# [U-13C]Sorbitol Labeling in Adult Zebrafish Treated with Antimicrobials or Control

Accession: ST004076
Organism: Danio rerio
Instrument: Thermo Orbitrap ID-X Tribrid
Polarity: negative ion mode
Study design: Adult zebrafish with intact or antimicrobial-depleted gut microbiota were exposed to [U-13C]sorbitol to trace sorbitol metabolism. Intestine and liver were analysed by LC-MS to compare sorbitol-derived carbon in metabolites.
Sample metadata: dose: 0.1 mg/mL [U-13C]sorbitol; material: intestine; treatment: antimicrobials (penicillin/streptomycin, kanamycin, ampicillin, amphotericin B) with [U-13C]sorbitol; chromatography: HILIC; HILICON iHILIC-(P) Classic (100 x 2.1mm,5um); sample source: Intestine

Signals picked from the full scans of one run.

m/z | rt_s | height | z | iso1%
119.035 | 75 | 2.2e6 | - | -
408.222 | 75 | 4.3e5 | 1 | 21
524.305 | 75 | 1.8e5 | 1 | 31
362.237 | 76 | 1.2e6 | 1 | 13
229.054 | 76 | 3.2e5 | 1 | 7
309.280 | 76 | 3.0e5 | 1 | 18
349.275 | 76 | 1.7e5 | 1 | 24
327.233 | 76 | 2.8e7 | 1 | 25
329.248 | 76 | 2.8e6 | 1 | 18
307.264 | 76 | 3.0e5 | 1 | 18
305.248 | 76 | 1.6e5 | 1 | 17
281.249 | 77 | 4.2e6 | 1 | 16
301.218 | 77 | 2.8e6 | 1 | 16
303.233 | 77 | 1.9e6 | 1 | 15
283.264 | 77 | 1.6e6 | 1 | 13
279.233 | 77 | 8.5e6 | 1 | 19
277.217 | 77 | 2.9e5 | 1 | 15
354.175 | 77 | 2.3e5 | 1 | 15
255.233 | 78 | 4.1e6 | 1 | 14
332.190 | 78 | 2.5e5 | 1 | 16
389.291 | 78 | 1.6e5 | 1 | 19
253.217 | 78 | 1.7e5 | 1 | 14
239.129 | 78 | 4.5e5 | 1 | 11
384.185 | 79 | 1.8e5 | 1 | 18
450.232 | 79 | 1.6e5 | - | -
328.159 | 80 | 5.9e5 | 1 | 10
864.576 | 80 | 2.6e5 | 1 | 49
454.227 | 80 | 1.1e6 | 1 | 19
326.143 | 80 | 4.4e5 | 1 | 10
424.216 | 80 | 3.3e5 | 1 | 22
378.232 | 81 | 4.3e6 | 1 | 17
376.216 | 81 | 1.5e5 | 1 | 17
199.170 | 82 | 3.7e5 | 1 | 8
309.171 | 82 | 1.5e5 | - | -
374.201 | 82 | 1.5e5 | 1 | 16
762.508 | 82 | 1.5e5 | 1 | 47
293.176 | 83 | 3.6e6 | 1 | 16
316.122 | 83 | 1.7e5 | 1 | 15
300.128 | 83 | 3.5e5 | 1 | 12
442.227 | 83 | 2.9e5 | 1 | 21
185.155 | 83 | 2.3e5 | 1 | 8
440.211 | 83 | 2.0e5 | - | -
157.123 | 84 | 1.1e6 | - | -
171.139 | 84 | 1.0e6 | 1 | 5
370.170 | 84 | 4.6e5 | 1 | 14
119.035 | 85 | 1.9e6 | - | -
513.289 | 85 | 7.8e5 | 1 | 22
158.127 | 85 | 2.5e5 | - | -
348.185 | 85 | 3.3e5 | 1 | 11
346.169 | 85 | 3.0e5 | 1 | 11
298.112 | 85 | 2.2e5 | 1 | 9
274.112 | 86 | 2.0e5 | 1 | 12
157.123 | 86 | 8.7e6 | 1 | 9
515.305 | 87 | 4.1e6 | 1 | 28
360.149 | 87 | 4.1e6 | 1 | 14
308.027 | 88 | 1.8e5 | - | -
346.133 | 88 | 3.0e6 | 1 | 10
538.321 | 88 | 8.6e5 | 1 | 26
344.154 | 88 | 8.0e5 | 1 | 11
143.108 | 88 | 5.5e5 | 1 | 10
388.180 | 89 | 1.2e6 | 1 | 14
381.192 | 89 | 8.9e5 | 1 | 15
392.211 | 89 | 2.0e5 | 1 | 23
390.196 | 89 | 1.8e5 | 1 | 28
248.096 | 89 | 7.7e5 | 1 | 7
336.149 | 89 | 2.7e5 | 1 | 19
527.268 | 89 | 2.2e5 | 1 | 24
386.164 | 89 | 2.0e5 | 1 | 27
458.222 | 89 | 1.8e5 | 1 | 29
545.315 | 89 | 1.5e5 | 1 | 20
529.284 | 90 | 1.7e6 | 1 | 25
332.117 | 90 | 8.8e5 | 1 | 14
480.309 | 90 | 7.4e5 | 1 | 27
362.164 | 90 | 6.0e5 | 1 | 17
192.049 | 90 | 5.8e5 | 1 | 9
364.180 | 90 | 4.5e5 | 1 | 22
290.107 | 90 | 4.3e5 | 1 | 19
350.164 | 90 | 1.8e5 | 1 | 18
171.102 | 90 | 1.8e5 | 1 | 15
304.112 | 90 | 1.7e5 | 1 | 15
397.187 | 90 | 1.7e5 | 1 | 19
173.423 | 90 | 1.5e5 | - | -
531.300 | 90 | 9.4e7 | 1 | 31
498.290 | 90 | 4.2e6 | 1 | 24
514.285 | 90 | 3.5e6 | 1 | 22
333.091 | 90 | 1.3e6 | 1 | 16
452.278 | 90 | 5.6e5 | 1 | 26
207.060 | 90 | 3.7e5 | - | -
547.294 | 90 | 3.5e5 | 1 | 33
532.322 | 90 | 1.8e5 | - | -
264.091 | 90 | 1.6e5 | - | -
348.102 | 91 | 1.2e6 | 1 | 15
554.346 | 91 | 3.4e5 | 1 | 25
266.588 | 91 | 3.4e5 | 2 | 20
242.049 | 91 | 2.5e5 | 1 | 13
119.035 | 92 | 2.2e6 | - | -
234.081 | 94 | 3.8e5 | 1 | 5
119.035 | 95 | 2.1e6 | - | -
141.017 | 96 | 7.0e5 | - | -
141.017 | 97 | 7.3e5 | - | -
141.017 | 103 | 6.5e5 | - | -
155.002 | 109 | 1.8e5 | - | -
119.035 | 113 | 2.1e6 | 1 | 3
141.017 | 114 | 4.3e5 | - | -
157.051 | 117 | 1.8e5 | 1 | 5
116.929 | 118 | 2.8e5 | - | -
234.080 | 118 | 1.6e5 | - | -
119.035 | 119 | 2.2e6 | - | -
141.017 | 119 | 8.3e5 | - | -
155.002 | 119 | 7.7e5 | - | -
348.102 | 121 | 4.1e5 | - | -
515.288 | 121 | 2.2e5 | 1 | 14
531.310 | 121 | 2.1e5 | - | -
119.035 | 123 | 2.3e6 | 1 | 3
155.002 | 123 | 7.1e5 | - | -
514.285 | 124 | 9.9e5 | - | -
116.929 | 124 | 3.6e5 | - | -
245.049 | 126 | 1.6e5 | - | -
360.149 | 130 | 4.7e5 | 1 | 14
112.986 | 133 | 6.0e5 | - | -
116.929 | 134 | 4.8e5 | - | -
112.986 | 135 | 1.4e6 | - | -
248.096 | 136 | 5.6e5 | 1 | 7
68.996 | 136 | 1.6e5 | - | -
346.133 | 136 | 1.2e6 | 1 | 12
344.154 | 136 | 1.7e5 | 1 | 14
515.305 | 136 | 3.7e6 | 1 | 24
513.289 | 136 | 8.2e5 | - | -
388.180 | 136 | 3.9e5 | - | -
173.425 | 137 | 9.3e5 | - | -
173.423 | 138 | 1.4e6 | - | -
220.065 | 138 | 5.1e5 | - | -
114.936 | 138 | 3.0e5 | - | -
531.300 | 139 | 4.7e8 | 1 | 30
242.049 | 139 | 2.3e7 | 1 | 7
498.290 | 139 | 1.3e7 | 1 | 25
529.284 | 139 | 8.8e6 | 1 | 27
290.107 | 139 | 2.7e6 | 1 | 12
547.294 | 139 | 2.3e6 | 1 | 34
256.028 | 139 | 1.7e6 | - | -
208.065 | 139 | 1.1e6 | - | -
332.117 | 139 | 1.1e6 | 1 | 22
517.284 | 139 | 1.0e6 | - | -
527.269 | 139 | 7.9e5 | - | -
362.164 | 139 | 7.7e5 | - | -
545.279 | 139 | 7.0e5 | - | -
132.827 | 139 | 6.6e5 | - | -
132.825 | 139 | 6.4e5 | - | -
262.075 | 139 | 6.4e5 | - | -
333.091 | 139 | 5.9e5 | - | -
513.288 | 139 | 4.4e5 | - | -
238.075 | 139 | 4.3e5 | - | -
364.180 | 139 | 4.1e5 | - | -
129.056 | 139 | 4.0e5 | - | -
258.044 | 139 | 3.8e5 | - | -
254.049 | 139 | 3.4e5 | - | -
392.211 | 139 | 2.7e5 | - | -
265.018 | 139 | 2.4e5 | - | -
514.284 | 139 | 2.4e5 | - | -
261.044 | 139 | 2.3e5 | - | -
292.122 | 139 | 2.1e5 | - | -
412.180 | 139 | 2.1e5 | - | -
278.107 | 139 | 1.9e5 | - | -
390.195 | 139 | 1.8e5 | - | -
480.310 | 139 | 9.2e5 | - | -
261.007 | 139 | 4.0e5 | - | -
397.187 | 139 | 2.9e5 | - | -
304.112 | 139 | 1.9e5 | - | -
348.103 | 140 | 1.6e6 | - | -
452.278 | 140 | 8.1e5 | - | -
554.346 | 140 | 2.2e5 | - | -
207.060 | 140 | 4.6e5 | - | -
228.034 | 141 | 1.2e6 | - | -
187.097 | 141 | 2.1e5 | 1 | 7
119.035 | 141 | 2.2e6 | 1 | 3
141.017 | 145 | 4.7e5 | - | -
119.035 | 146 | 1.9e6 | - | -
112.986 | 146 | 2.4e5 | 1 | 1
514.285 | 147 | 2.8e6 | 1 | 29
129.019 | 147 | 7.3e5 | 1 | 3
141.017 | 151 | 5.4e5 | - | -
155.002 | 151 | 2.3e5 | 1 | 1
119.035 | 152 | 1.0e6 | - | -
119.035 | 153 | 1.0e6 | - | -
129.020 | 153 | 3.0e5 | - | -
112.986 | 154 | 2.6e5 | - | -
111.020 | 155 | 3.7e5 | - | -
124.992 | 155 | 4.2e5 | 1 | 1
121.030 | 156 | 3.3e5 | - | -
124.992 | 157 | 4.8e5 | 1 | 1
204.982 | 158 | 2.4e6 | 1 | 6
111.020 | 158 | 1.4e6 | 1 | 3
155.002 | 159 | 1.8e5 | - | -
111.020 | 160 | 1.4e6 | 1 | 3
121.030 | 161 | 7.6e5 | 1 | 6
141.017 | 161 | 4.4e5 | - | -
112.986 | 161 | 2.5e5 | - | -
115.004 | 162 | 2.0e5 | - | -
111.020 | 163 | 8.9e5 | - | -
121.030 | 163 | 8.2e5 | 1 | 6
155.002 | 164 | 2.0e5 | 1 | 1
115.004 | 165 | 3.0e5 | 1 | 1
119.035 | 166 | 6.9e5 | - | -
121.030 | 169 | 1.9e5 | 1 | 2
112.986 | 170 | 2.8e5 | - | -
119.035 | 172 | 7.3e5 | 1 | 3
112.986 | 174 | 2.7e5 | - | -
155.002 | 174 | 2.5e5 | 1 | 1
119.035 | 177 | 7.6e5 | - | -
112.986 | 177 | 2.8e5 | - | -
155.002 | 177 | 2.3e5 | - | -
141.017 | 180 | 5.9e5 | - | -
112.986 | 180 | 2.8e5 | 1 | 1
112.986 | 181 | 2.6e5 | - | -
141.017 | 186 | 5.5e5 | - | -
234.081 | 186 | 8.1e5 | 1 | 6
112.986 | 187 | 2.6e5 | - | -
155.002 | 187 | 2.3e5 | 1 | 1
112.986 | 191 | 2.8e5 | - | -
112.986 | 192 | 2.5e5 | - | -
119.035 | 195 | 7.0e5 | - | -
145.014 | 196 | 2.3e5 | 1 | 1
103.040 | 198 | 4.1e5 | - | -
326.111 | 198 | 6.6e5 | 1 | 9
134.047 | 199 | 3.7e5 | 1 | 3
155.002 | 199 | 2.3e5 | 1 | 1
115.040 | 201 | 1.6e5 | - | -
112.986 | 202 | 2.7e5 | - | -
141.017 | 204 | 4.9e5 | - | -
112.986 | 204 | 2.7e5 | - | -
155.002 | 204 | 2.2e5 | - | -
119.035 | 205 | 6.8e5 | - | -
155.002 | 205 | 2.2e5 | - | -
103.040 | 207 | 9.0e5 | - | -
119.035 | 207 | 6.3e5 | - | -
115.040 | 207 | 2.8e5 | 1 | 1
110.976 | 208 | 2.0e5 | - | -
103.040 | 209 | 1.1e6 | - | -
103.040 | 211 | 1.2e6 | 1 | 3
103.040 | 217 | 6.3e5 | - | -
112.986 | 218 | 2.8e5 | - | -
243.063 | 219 | 8.4e5 | 1 | 7
306.058 | 219 | 4.5e5 | 1 | 6
303.084 | 219 | 2.8e5 | 1 | 6
112.986 | 221 | 2.6e5 | 1 | 1
87.009 | 222 | 1.8e5 | - | -
119.035 | 222 | 6.9e5 | 1 | 3
87.009 | 226 | 3.2e5 | 1 | 1
119.035 | 228 | 7.2e5 | - | -
141.017 | 228 | 5.1e5 | - | -
87.009 | 228 | 2.5e5 | - | -
112.986 | 228 | 2.5e5 | - | -
135.031 | 230 | 4.5e5 | 1 | 3
87.009 | 230 | 2.9e5 | - | -
135.031 | 232 | 4.8e5 | - | -
155.002 | 233 | 2.3e5 | 1 | 1
141.017 | 234 | 5.4e5 | - | -
112.986 | 234 | 2.8e5 | - | -
119.035 | 234 | 7.4e5 | - | -
112.986 | 235 | 2.7e5 | - | -
357.102 | 236 | 1.5e5 | - | -
101.025 | 238 | 2.5e5 | - | -
253.093 | 239 | 2.6e5 | 1 | 4
119.035 | 243 | 7.1e5 | - | -
101.024 | 245 | 6.6e5 | 1 | 2
101.024 | 246 | 6.2e5 | - | -
112.986 | 247 | 2.8e5 | - | -
226.997 | 247 | 1.6e5 | - | -
119.035 | 249 | 7.2e5 | - | -
119.035 | 254 | 7.5e5 | 1 | 3
258.044 | 255 | 3.7e5 | 1 | 6
119.035 | 258 | 7.3e5 | - | -
119.035 | 260 | 7.1e5 | - | -
146.966 | 260 | 3.4e5 | - | -
236.005 | 261 | 1.8e5 | 1 | 3
254.016 | 263 | 8.2e5 | 1 | 4
119.035 | 263 | 7.3e5 | 1 | 0
103.040 | 265 | 5.1e5 | 1 | 1
112.986 | 269 | 2.5e5 | - | -
103.040 | 269 | 8.2e5 | - | -
103.040 | 271 | 8.2e5 | 1 | 2
166.018 | 271 | 2.8e5 | - | -
112.986 | 273 | 2.6e5 | - | -
119.035 | 274 | 7.0e5 | - | -
103.040 | 274 | 6.4e5 | - | -
112.986 | 278 | 2.8e5 | 1 | 1
151.026 | 278 | 2.7e5 | - | -
89.024 | 279 | 3.5e5 | 1 | 1
103.040 | 279 | 2.3e5 | - | -
112.986 | 280 | 2.5e5 | - | -
151.026 | 280 | 2.5e5 | 1 | 3
89.024 | 281 | 7.8e5 | 1 | 0
176.093 | 281 | 5.1e5 | 1 | 4
143.035 | 281 | 1.8e5 | 1 | 1
89.025 | 282 | 1.6e6 | - | -
141.017 | 282 | 4.7e5 | - | -
119.035 | 283 | 5.7e5 | - | -
112.986 | 283 | 2.6e5 | - | -
89.025 | 287 | 5.6e6 | 1 | 4
267.074 | 290 | 2.0e6 | 1 | 11
90.028 | 290 | 2.5e5 | 1 | 0
89.025 | 291 | 6.3e6 | 1 | 0
89.025 | 293 | 5.9e6 | 1 | 0
90.028 | 293 | 2.1e5 | 1 | 14
130.088 | 295 | 2.6e5 | 1 | 1
89.025 | 297 | 4.4e6 | 1 | 4
89.025 | 298 | 5.6e6 | - | -
89.025 | 299 | 2.9e6 | - | -
130.088 | 299 | 1.9e6 | - | -
119.035 | 299 | 2.8e5 | 1 | 1
89.025 | 301 | 2.6e6 | - | -
112.986 | 301 | 1.8e5 | - | -
145.015 | 301 | 1.7e5 | 1 | 1
164.072 | 304 | 1.8e6 | 1 | 9
130.088 | 305 | 4.2e6 | 1 | 0
89.025 | 305 | 8.3e5 | - | -
131.091 | 305 | 2.8e5 | 1 | 3
130.088 | 306 | 4.0e6 | 1 | 0
119.035 | 308 | 6.0e5 | - | -
112.986 | 308 | 2.3e5 | - | -
130.088 | 310 | 3.0e6 | 1 | 0
164.072 | 310 | 1.1e6 | - | -
89.025 | 310 | 4.3e5 | 1 | 0
131.091 | 310 | 2.0e5 | - | -
141.017 | 311 | 5.1e5 | - | -
141.017 | 313 | 5.2e5 | - | -
89.025 | 313 | 3.1e5 | - | -
89.025 | 314 | 3.1e5 | - | -
199.038 | 315 | 9.8e5 | 1 | 3
141.017 | 316 | 5.7e5 | - | -
112.986 | 316 | 2.7e5 | - | -
112.986 | 318 | 2.6e5 | - | -
149.046 | 318 | 2.1e5 | - | -
119.035 | 319 | 8.4e5 | 1 | 3
283.079 | 321 | 2.9e5 | - | -
301.057 | 321 | 1.6e5 | 1 | 6
119.035 | 321 | 8.1e5 | - | -
112.986 | 321 | 2.5e5 | 1 | 1
89.025 | 321 | 2.3e5 | - | -
171.067 | 324 | 7.4e5 | 1 | 4
130.088 | 324 | 2.0e6 | 1 | 0
124.992 | 325 | 8.0e5 | - | -
119.035 | 325 | 6.8e5 | - | -
130.088 | 327 | 2.0e6 | - | -
112.986 | 328 | 2.5e5 | - | -
124.992 | 328 | 8.2e5 | 1 | 1
254.982 | 328 | 5.7e5 | 1 | 3
128.036 | 328 | 2.8e5 | - | -
242.079 | 328 | 1.6e5 | - | -
128.035 | 330 | 3.0e5 | - | -
130.088 | 331 | 8.2e5 | - | -
119.035 | 331 | 7.2e5 | - | -
124.992 | 331 | 6.9e5 | - | -
141.017 | 331 | 4.0e5 | - | -
112.986 | 331 | 2.6e5 | - | -
155.002 | 331 | 2.1e5 | - | -
89.025 | 333 | 1.8e5 | - | -
220.083 | 334 | 1.9e5 | - | -
124.992 | 334 | 3.1e5 | - | -
112.986 | 334 | 2.6e5 | - | -
150.042 | 335 | 4.3e5 | 1 | 2
89.025 | 336 | 2.1e5 | - | -
112.986 | 339 | 2.8e5 | 1 | 1
322.115 | 339 | 2.6e5 | 1 | 7
119.035 | 339 | 8.0e5 | - | -
89.025 | 339 | 2.0e5 | - | -
121.031 | 341 | 1.6e5 | - | -
179.056 | 342 | 1.6e5 | 1 | 1
121.031 | 343 | 1.5e5 | 1 | 1
196.073 | 348 | 4.0e5 | 1 | 5
112.986 | 348 | 2.8e5 | - | -
155.002 | 349 | 2.6e5 | 1 | 1
112.986 | 349 | 3.0e5 | - | -
89.025 | 349 | 1.6e5 | 1 | 1
89.025 | 352 | 1.6e5 | - | -
148.044 | 355 | 8.4e5 | 1 | 4
148.044 | 356 | 8.4e5 | 1 | 4
203.083 | 356 | 5.0e5 | - | -
89.024 | 357 | 1.5e5 | - | -
112.986 | 360 | 3.0e5 | - | -
89.024 | 361 | 1.6e5 | - | -
119.035 | 363 | 7.7e5 | 1 | 3
114.056 | 364 | 2.6e5 | - | -
112.986 | 364 | 3.1e5 | - | -
119.035 | 365 | 7.7e5 | - | -
112.986 | 366 | 3.1e5 | - | -
89.024 | 368 | 1.7e5 | - | -
114.056 | 369 | 6.7e5 | 1 | 3
114.056 | 371 | 6.5e5 | 1 | 3
112.986 | 371 | 3.1e5 | - | -
114.056 | 373 | 4.5e5 | 1 | 1
116.072 | 376 | 2.1e6 | 1 | 0
114.056 | 376 | 2.5e5 | - | -
119.035 | 377 | 6.4e5 | - | -
116.072 | 378 | 2.0e6 | 1 | 0
282.085 | 378 | 2.4e5 | 1 | 5
119.035 | 381 | 7.3e5 | - | -
155.002 | 382 | 1.6e5 | - | -
112.986 | 385 | 3.0e5 | - | -
119.035 | 386 | 8.0e5 | - | -
